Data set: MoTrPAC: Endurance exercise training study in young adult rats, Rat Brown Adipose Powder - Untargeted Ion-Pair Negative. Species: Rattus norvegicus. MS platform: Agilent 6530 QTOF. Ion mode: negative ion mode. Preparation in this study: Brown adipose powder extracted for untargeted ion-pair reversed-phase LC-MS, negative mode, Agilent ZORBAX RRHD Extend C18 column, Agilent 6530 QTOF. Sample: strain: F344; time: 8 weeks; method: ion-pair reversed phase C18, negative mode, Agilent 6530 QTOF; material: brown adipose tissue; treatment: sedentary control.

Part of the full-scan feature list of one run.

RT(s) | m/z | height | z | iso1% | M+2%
121 | 532.926 | 2.9e3 | - | - | -
121 | 518.950 | 2.7e3 | - | - | -
121 | 722.971 | 2.4e3 | - | - | -
121 | 654.961 | 2.4e3 | - | - | -
121 | 577.946 | 2.3e3 | - | - | -
121 | 472.989 | 2.2e3 | - | - | -
121 | 634.958 | 2.1e3 | - | - | -
121 | 532.980 | 2.1e3 | - | - | -
122 | 375.019 | 7.4e3 | - | - | -
122 | 498.982 | 6.0e3 | - | - | -
122 | 621.001 | 5.8e3 | - | - | -
122 | 332.976 | 5.6e3 | - | - | -
122 | 315.003 | 4.4e3 | - | - | -
122 | 592.938 | 4.3e3 | - | - | -
122 | 321.019 | 4.2e3 | - | - | -
122 | 490.964 | 4.1e3 | - | - | -
122 | 572.965 | 3.8e3 | - | - | -
122 | 496.973 | 3.4e3 | - | - | -
122 | 674.944 | 3.4e3 | - | - | -
122 | 616.927 | 3.1e3 | - | - | -
122 | 293.021 | 3.0e3 | - | - | -
122 | 450.922 | 2.7e3 | - | - | -
122 | 396.876 | 2.6e3 | - | - | -
122 | 550.953 | 2.6e3 | - | - | -
122 | 410.945 | 2.5e3 | - | - | -
122 | 173.014 | 2.4e3 | - | - | -
122 | 477.970 | 2.2e3 | - | - | -
122 | 590.941 | 2.1e3 | - | - | -
123 | 397.005 | 9.0e3 | - | - | -
123 | 316.979 | 8.2e3 | 1 | 15 | -
123 | 414.978 | 6.7e3 | - | - | -
123 | 416.977 | 6.7e3 | - | - | -
123 | 574.957 | 5.8e3 | - | - | -
123 | 492.958 | 4.2e3 | - | - | -
123 | 656.957 | 4.1e3 | 1 | 37 | -
123 | 576.942 | 3.8e3 | - | - | -
123 | 334.974 | 3.7e3 | - | - | -
123 | 296.901 | 3.4e3 | - | - | -
123 | 714.957 | 3.4e3 | - | - | -
123 | 632.957 | 3.2e3 | - | - | -
123 | 796.960 | 3.1e3 | - | - | -
123 | 494.940 | 3.0e3 | - | - | -
123 | 408.962 | 2.9e3 | - | - | -
123 | 734.918 | 2.4e3 | - | - | -
123 | 636.985 | 2.2e3 | - | - | -
123 | 634.950 | 2.2e3 | - | - | -
123 | 587.002 | 2.1e3 | - | - | -
124 | 392.965 | 7.5e3 | 1 | 20 | -
124 | 720.975 | 3.9e3 | - | - | -
124 | 640.969 | 3.6e3 | 1 | 57 | -
124 | 550.891 | 2.8e3 | - | - | -
124 | 232.999 | 2.7e3 | - | - | -
124 | 252.969 | 2.7e3 | - | - | -
124 | 594.938 | 2.3e3 | - | - | -
124 | 672.942 | 2.2e3 | - | - | -
124 | 634.890 | 2.2e3 | - | - | -
124 | 538.932 | 2.1e3 | - | - | -
124 | 710.886 | 2.1e3 | - | - | -
125 | 627.017 | 3.4e3 | - | - | -
125 | 703.002 | 3.1e3 | - | - | -
125 | 696.991 | 2.3e3 | - | - | -
125 | 662.992 | 2.1e3 | - | - | -
126 | 469.031 | 2.4e3 | - | - | -
127 | 420.058 | 6.8e3 | 1 | 40 | -
127 | 442.040 | 3.4e3 | - | - | -
127 | 460.013 | 2.5e3 | - | - | -
127 | 366.056 | 2.4e3 | - | - | -
128 | 338.057 | 9.2e3 | 1 | 17 | -
128 | 378.011 | 3.7e3 | - | - | -
128 | 360.037 | 2.6e3 | - | - | -
128 | 438.031 | 2.5e3 | - | - | -
128 | 502.057 | 2.4e3 | - | - | -
128 | 358.024 | 2.3e3 | - | - | -
128 | 578.046 | 2.1e3 | - | - | -
129 | 356.029 | 4.0e3 | - | - | -
129 | 449.081 | 2.3e3 | - | - | -
129 | 344.072 | 2.3e3 | - | - | -
130 | 189.097 | 6.9e3 | - | - | -
130 | 262.070 | 5.0e3 | - | - | -
130 | 250.952 | 3.1e3 | - | - | -
130 | 513.113 | 2.7e3 | - | - | -
130 | 573.134 | 2.6e3 | - | - | -
130 | 436.082 | 2.6e3 | - | - | -
130 | 284.051 | 2.4e3 | - | - | -
130 | 166.051 | 2.1e3 | - | - | -
131 | 409.129 | 7.1e3 | 1 | 25 | -
131 | 491.132 | 6.3e3 | 1 | 24 | -
131 | 215.066 | 3.9e3 | - | - | -
131 | 427.102 | 3.8e3 | - | - | -
131 | 473.062 | 2.8e3 | 1 | 48 | -
131 | 342.173 | 2.7e3 | - | - | -
131 | 492.241 | 2.2e3 | - | - | -
132 | 383.128 | 7.4e3 | - | - | -
132 | 304.103 | 7.0e3 | - | - | -
132 | 415.148 | 5.9e3 | - | - | -
132 | 136.108 | 5.2e3 | - | - | -
132 | 339.163 | 4.9e3 | - | - | -
132 | 480.202 | 4.8e3 | - | - | -
132 | 497.151 | 3.9e3 | - | - | -
132 | 562.205 | 3.8e3 | 1 | 44 | -
132 | 392.152 | 3.2e3 | - | - | -
132 | 457.181 | 3.2e3 | - | - | -
132 | 310.149 | 2.6e3 | - | - | -
132 | 405.105 | 2.6e3 | - | - | -
132 | 582.174 | 2.3e3 | - | - | -
132 | 601.129 | 2.1e3 | - | - | -
133 | 289.184 | 7.7e3 | - | - | -
133 | 486.221 | 6.3e3 | - | - | -
133 | 354.082 | 6.1e3 | - | - | -
133 | 436.243 | 5.3e3 | - | - | -
133 | 518.247 | 4.5e3 | - | - | -
133 | 536.212 | 4.2e3 | - | - | -
133 | 568.225 | 4.0e3 | - | - | -
133 | 398.062 | 3.5e3 | - | - | -
133 | 380.090 | 3.4e3 | - | - | -
133 | 451.161 | 3.3e3 | - | - | -
133 | 442.262 | 2.9e3 | - | - | -
133 | 310.122 | 2.7e3 | - | - | -
133 | 386.108 | 2.6e3 | - | - | -
133 | 509.104 | 2.5e3 | - | - | -
133 | 533.169 | 2.4e3 | - | - | -
133 | 507.159 | 2.4e3 | - | - | -
133 | 644.210 | 2.2e3 | - | - | -
133 | 108.020 | 2.1e3 | - | - | -
133 | 633.279 | 2.1e3 | - | - | -
134 | 611.171 | 3.2e3 | - | - | -
134 | 535.106 | 2.4e3 | - | - | -
134 | 480.065 | 2.1e3 | - | - | -
135 | 325.042 | 7.3e3 | - | - | -
135 | 236.004 | 4.3e3 | - | - | -
136 | 326.989 | 3.4e3 | - | - | -
136 | 290.945 | 2.4e3 | - | - | -
136 | 502.048 | 2.1e3 | - | - | -
137 | 621.011 | 2.7e3 | - | - | -
137 | 634.062 | 2.7e3 | - | - | -
137 | 430.974 | 2.5e3 | - | - | -
137 | 413.000 | 2.5e3 | - | - | -
137 | 309.017 | 2.3e3 | - | - | -
138 | 556.972 | 6.6e3 | - | - | -
138 | 562.991 | 2.8e3 | - | - | -
138 | 720.981 | 2.1e3 | - | - | -
139 | 534.086 | 6.6e3 | - | - | -
139 | 628.044 | 5.0e3 | - | - | -
139 | 616.090 | 3.7e3 | - | - | -
139 | 472.053 | 3.3e3 | - | - | -
139 | 610.073 | 3.2e3 | - | - | -
139 | 710.050 | 3.0e3 | - | - | -
139 | 410.938 | 2.2e3 | - | - | -
139 | 692.073 | 2.1e3 | - | - | -
140 | 376.099 | 9.7e3 | - | - | -
140 | 458.102 | 5.5e3 | - | - | -
140 | 464.037 | 4.6e3 | - | - | -
140 | 446.066 | 4.2e3 | - | - | -
140 | 505.086 | 4.1e3 | - | - | -
140 | 528.069 | 4.0e3 | - | - | -
140 | 699.116 | 3.3e3 | - | - | -
140 | 345.992 | 3.3e3 | - | - | -
140 | 540.105 | 3.1e3 | - | - | -
140 | 466.035 | 2.5e3 | - | - | -
140 | 570.057 | 2.4e3 | - | - | -
140 | 352.011 | 2.3e3 | - | - | -
140 | 582.006 | 2.1e3 | - | - | -
141 | 465.145 | 6.3e3 | - | - | -
141 | 605.160 | 5.2e3 | - | - | -
141 | 547.149 | 4.4e3 | - | - | -
141 | 617.113 | 4.3e3 | - | - | -
141 | 366.172 | 3.4e3 | - | - | -
141 | 705.135 | 3.4e3 | - | - | -
141 | 476.076 | 3.1e3 | - | - | -
141 | 625.203 | 3.1e3 | - | - | -
141 | 687.163 | 3.1e3 | - | - | -
141 | 629.153 | 3.0e3 | - | - | -
141 | 394.072 | 2.8e3 | - | - | -
141 | 631.219 | 2.8e3 | - | - | -
141 | 548.039 | 2.7e3 | - | - | -
141 | 781.121 | 2.6e3 | - | - | -
141 | 681.141 | 2.4e3 | 1 | 54 | -
141 | 619.113 | 2.1e3 | - | - | -
142 | 388.052 | 7.7e3 | 1 | 21 | 52
142 | 623.133 | 5.5e3 | 1 | 27 | 56
142 | 606.272 | 3.5e3 | - | - | -
142 | 688.186 | 3.3e3 | - | - | -
142 | 771.299 | 3.3e3 | - | - | -
142 | 555.234 | 2.9e3 | - | - | -
142 | 535.198 | 2.6e3 | - | - | -
142 | 643.174 | 2.5e3 | - | - | -
142 | 649.189 | 2.3e3 | - | - | -
142 | 382.120 | 2.2e3 | - | - | -
142 | 701.110 | 2.2e3 | - | - | -
142 | 432.073 | 2.1e3 | - | - | -
142 | 537.108 | 2.1e3 | - | - | -
143 | 523.156 | 1.0e4 | 1 | 23 | -
143 | 377.122 | 1.0e4 | 1 | 30 | 42
143 | 132.924 | 9.2e3 | - | - | -
143 | 459.126 | 9.0e3 | 1 | 29 | 44
143 | 594.230 | 8.4e3 | 1 | 39 | -
143 | 671.324 | 8.2e3 | 1 | 22 | -
143 | 583.300 | 7.9e3 | 1 | 30 | -
143 | 600.249 | 7.8e3 | - | - | -
143 | 136.108 | 7.5e3 | - | - | -
